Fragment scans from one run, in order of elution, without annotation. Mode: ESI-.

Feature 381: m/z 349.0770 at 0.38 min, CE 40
peak_mz & int \\
220.7307 & 100.0 \\
267.7929 & 22.5 \\
54.4293 & 21.5 \\

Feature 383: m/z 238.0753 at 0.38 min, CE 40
peak_mz & int \\
223.0280 & 100.0 \\
195.1387 & 29.9 \\
224.8089 & 29.1 \\
124.9740 & 14.4 \\

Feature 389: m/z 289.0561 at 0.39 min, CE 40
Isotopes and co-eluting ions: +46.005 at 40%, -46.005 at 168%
peak_mz & int \\
71.0129 & 100.0 \\
230.1936 & 87.3 \\
98.1284 & 85.7 \\
99.0075 & 83.6 \\
281.7672 & 83.0 \\
216.9865 & 82.1 \\

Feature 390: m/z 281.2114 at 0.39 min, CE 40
peak_mz & int \\
281.2121 & 100.0 \\
75.0889 & 11.3 \\

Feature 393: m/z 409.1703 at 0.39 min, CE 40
peak_mz & int \\
218.9284 & 100.0 \\
218.9556 & 89.2 \\
200.0401 & 22.4 \\
129.9716 & 21.9 \\
347.9015 & 21.9 \\

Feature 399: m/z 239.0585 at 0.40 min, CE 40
peak_mz & int \\
223.0278 & 100.0 \\
219.9670 & 65.9 \\
239.0567 & 15.7 \\
221.1814 & 12.8 \\
185.0723 & 11.0 \\
110.9196 & 10.9 \\
66.9989 & 10.9 \\
184.0926 & 10.8 \\

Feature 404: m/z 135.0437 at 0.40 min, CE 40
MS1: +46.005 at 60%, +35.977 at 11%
peak_mz & int \\
135.0430 & 100.0 \\
107.0488 & 23.2 \\
122.4847 & 18.0 \\

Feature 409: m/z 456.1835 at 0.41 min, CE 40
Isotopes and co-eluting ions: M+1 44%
peak_mz & int \\
442.1232 & 100.0 \\
289.9477 & 92.5 \\
84.8997 & 90.3 \\
156.1389 & 89.1 \\

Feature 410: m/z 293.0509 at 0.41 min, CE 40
peak_mz & int \\
220.5929 & 100.0 \\
199.6599 & 19.9 \\
144.3825 & 18.8 \\
121.9424 & 18.8 \\
113.9620 & 17.7 \\
64.7056 & 17.4 \\
54.6531 & 17.2 \\
58.8396 & 16.6 \\
99.3573 & 16.3 \\
106.5485 & 15.9 \\

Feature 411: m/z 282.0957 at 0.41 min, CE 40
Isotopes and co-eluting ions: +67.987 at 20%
peak_mz & int \\
149.8998 & 100.0 \\
150.0286 & 92.1 \\
120.1232 & 85.8 \\
99.0087 & 83.8 \\
116.0970 & 81.1 \\
77.8892 & 77.4 \\

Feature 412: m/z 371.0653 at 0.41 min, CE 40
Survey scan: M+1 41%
peak_mz & int \\
223.0276 & 100.0 \\
224.8092 & 57.2 \\
149.0085 & 52.5 \\
371.0632 & 32.1 \\
266.1103 & 23.6 \\
146.8175 & 22.1 \\
72.0644 & 21.9 \\

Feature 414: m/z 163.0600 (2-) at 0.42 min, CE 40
peak_mz & int \\
218.5198 & 100.0 \\
87.0074 & 39.0 \\
119.0129 & 27.6 \\
101.0231 & 25.2 \\
59.0125 & 25.0 \\
72.9918 & 24.7 \\
119.0490 & 23.4 \\
163.0611 & 22.4 \\
91.0177 & 22.4 \\
71.0125 & 21.6 \\
145.0135 & 17.7 \\
135.0439 & 16.7 \\
73.0280 & 14.1 \\
278.5071 & 11.7 \\
98.6585 & 9.9 \\
51.2301 & 9.9 \\
218.3630 & 9.7 \\
131.0328 & 9.5 \\
91.5154 & 9.2 \\
63.8693 & 9.1 \\

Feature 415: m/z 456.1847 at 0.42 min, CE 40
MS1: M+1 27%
peak_mz & int \\
341.7960 & 100.0 \\
316.7783 & 97.5 \\
193.7937 & 97.1 \\
228.9591 & 94.5 \\
216.1079 & 91.7 \\
310.1727 & 90.1 \\

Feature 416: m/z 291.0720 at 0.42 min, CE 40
peak_mz & int \\
220.2403 & 100.0 \\
102.1074 & 20.4 \\
109.0257 & 19.0 \\
125.0242 & 16.8 \\
99.0069 & 16.5 \\
74.0986 & 14.9 \\

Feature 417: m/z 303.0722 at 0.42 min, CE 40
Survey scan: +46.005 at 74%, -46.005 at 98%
peak_mz & int \\
221.0955 & 100.0 \\
221.0693 & 52.0 \\
50.0661 & 25.0 \\

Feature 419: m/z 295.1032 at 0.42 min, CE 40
peak_mz & int \\
220.8480 & 100.0 \\
220.8735 & 43.3 \\
198.1494 & 29.1 \\

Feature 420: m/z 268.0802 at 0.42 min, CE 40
peak_mz & int \\
219.5724 & 100.0 \\
219.5985 & 41.3 \\
96.4176 & 24.4 \\
99.0071 & 23.0 \\
57.2736 & 22.7 \\
181.7738 & 19.5 \\
58.1594 & 19.2 \\
53.0974 & 18.8 \\
69.1228 & 18.5 \\
106.5603 & 18.1 \\

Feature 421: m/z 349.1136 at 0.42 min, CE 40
peak_mz & int \\
224.8207 & 100.0 \\
247.1801 & 56.4 \\
229.1914 & 45.6 \\
55.0535 & 41.0 \\

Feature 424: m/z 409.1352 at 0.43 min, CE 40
peak_mz & int \\
220.9196 & 100.0 \\
114.7887 & 24.2 \\
79.0176 & 21.8 \\
92.3180 & 21.2 \\
73.6382 & 20.7 \\
65.1879 & 20.6 \\
118.8015 & 20.1 \\
143.7418 & 19.0 \\
237.9804 & 18.7 \\

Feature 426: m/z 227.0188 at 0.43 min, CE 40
peak_mz & int \\
111.0075 & 100.0 \\
213.8375 & 83.0 \\

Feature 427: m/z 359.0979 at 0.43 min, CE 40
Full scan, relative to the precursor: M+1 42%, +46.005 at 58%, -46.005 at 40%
peak_mz & int \\
224.8044 & 100.0 \\
234.9175 & 73.7 \\
68.9976 & 70.9 \\
175.8051 & 62.4 \\

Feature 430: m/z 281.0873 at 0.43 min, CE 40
peak_mz & int \\
223.1322 & 100.0 \\
117.8650 & 35.6 \\
188.9188 & 30.0 \\

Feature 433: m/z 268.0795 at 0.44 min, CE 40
peak_mz & int \\
224.8174 & 100.0 \\
59.0127 & 81.4 \\
261.1262 & 71.6 \\
74.9683 & 59.9 \\

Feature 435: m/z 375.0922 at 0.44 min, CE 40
peak_mz & int \\
219.2547 & 100.0 \\
370.4869 & 15.3 \\
152.7604 & 15.0 \\
56.4941 & 12.8 \\
173.7241 & 12.2 \\

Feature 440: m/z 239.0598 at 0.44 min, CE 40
peak_mz & int \\
223.0279 & 100.0 \\
222.7767 & 28.5 \\
222.7971 & 12.3 \\
92.9994 & 9.4 \\

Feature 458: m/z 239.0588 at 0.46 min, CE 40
peak_mz & int \\
223.0274 & 100.0 \\
221.0915 & 44.2 \\
220.9444 & 9.4 \\
177.9749 & 8.6 \\
215.9888 & 7.9 \\
64.0974 & 7.0 \\

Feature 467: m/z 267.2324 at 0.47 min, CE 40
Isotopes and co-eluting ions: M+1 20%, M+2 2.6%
peak_mz & int \\
267.2326 & 100.0 \\
172.0717 & 1.6 \\

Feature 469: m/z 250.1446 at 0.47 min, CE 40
peak_mz & int \\
250.1434 & 100.0 \\
219.6836 & 84.1 \\
79.1313 & 14.2 \\
149.4542 & 13.2 \\
95.6514 & 11.7 \\
57.6294 & 11.2 \\
79.8058 & 10.8 \\
69.6483 & 10.6 \\
151.4223 & 10.5 \\

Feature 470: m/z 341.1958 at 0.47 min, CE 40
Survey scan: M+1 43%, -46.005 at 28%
peak_mz & int \\
341.1989 & 100.0 \\
267.1246 & 78.1 \\
224.8012 & 50.0 \\
224.8229 & 46.0 \\
121.0192 & 32.2 \\
122.1045 & 31.7 \\
68.9939 & 28.3 \\

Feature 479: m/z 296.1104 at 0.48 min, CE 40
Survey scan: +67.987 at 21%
peak_mz & int \\
149.0081 & 100.0 \\
53.0787 & 48.4 \\
111.9794 & 43.2 \\

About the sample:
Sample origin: Edwardsiella tarda
Instrument: Agilent 6470A
Treatment: exogenous L-arginine
Material: Bacterial cells
Time: 5 h
Medium: M9 minimal medium
Strain: ATCC 15947
Sample: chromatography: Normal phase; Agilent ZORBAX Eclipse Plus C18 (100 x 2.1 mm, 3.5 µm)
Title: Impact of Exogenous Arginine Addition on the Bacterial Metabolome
